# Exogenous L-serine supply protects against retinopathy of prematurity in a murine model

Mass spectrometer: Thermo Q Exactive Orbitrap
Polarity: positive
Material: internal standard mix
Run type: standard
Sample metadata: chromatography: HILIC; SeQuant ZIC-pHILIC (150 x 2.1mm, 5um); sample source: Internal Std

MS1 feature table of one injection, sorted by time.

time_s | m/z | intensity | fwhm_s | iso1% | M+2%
983 | 218.9358 | 1.5e4 | 123 | - | -
985 | 120.0948 | 1.2e4 | 29 | - | -
985 | 299.9635 | 1.0e4 | 52 | - | -
985 | 94.0655 | 6.7e3 | 237 | - | -
985 | 300.8843 | 6.1e3 | 14 | - | -
986 | 75.0761 | 2.8e4 | 25 | - | -
986 | 175.1437 | 6.4e3 | 18 | - | -
987 | 105.9536 | 4.5e4 | 82 | - | -
987 | 231.0465 | 1.4e4 | 152 | - | -
987 | 274.9309 | 1.2e4 | 55 | - | -
987 | 105.1025 | 1.1e4 | 145 | - | -
987 | 156.1492 | 8.7e3 | 161 | - | -
987 | 267.1080 | 7.6e3 | 314 | - | -
987 | 171.9589 | 7.0e3 | 121 | - | -
989 | 359.0246 | 9.4e3 | 117 | - | -
990 | 112.0871 | 2.7e4 | 27 | - | -
991 | 115.0867 | 8.7e3 | 82 | - | -
993 | 126.0661 | 7.8e3 | 82 | - | -
994 | 148.0600 | 3.5e4 | 33 | - | -
994 | 130.0497 | 1.6e4 | 40 | - | -
994 | 166.0859 | 1.1e4 | 90 | - | -
994 | 191.0729 | 8.2e3 | 42 | - | -
994 | 112.0952 | 8.2e3 | 64 | - | -
994 | 132.0653 | 6.1e3 | 20 | - | -
996 | 341.8607 | 2.8e4 | 30 | - | -
996 | 258.0062 | 1.6e4 | 23 | - | -
996 | 123.0804 | 6.8e3 | 44 | - | -
997 | 279.9139 | 3.9e4 | 24 | - | -
997 | 285.9632 | 2.0e4 | 22 | - | -
997 | 74.0853 | 1.1e4 | 92 | - | -
997 | 378.8204 | 6.3e3 | 30 | - | -
997 | 316.8171 | 6.1e3 | 29 | - | -
998 | 319.8788 | 4.9e4 | 27 | - | -
998 | 291.0707 | 3.4e4 | 125 | - | -
998 | 145.0141 | 2.4e4 | 13 | - | -
998 | 535.7769 | 1.7e4 | 12 | - | -
998 | 776.7381 | 1.5e4 | 9 | - | -
998 | 264.8916 | 1.5e4 | 23 | - | -
998 | 339.3442 | 1.5e4 | 251 | - | -
998 | 437.9229 | 1.3e4 | 26 | - | -
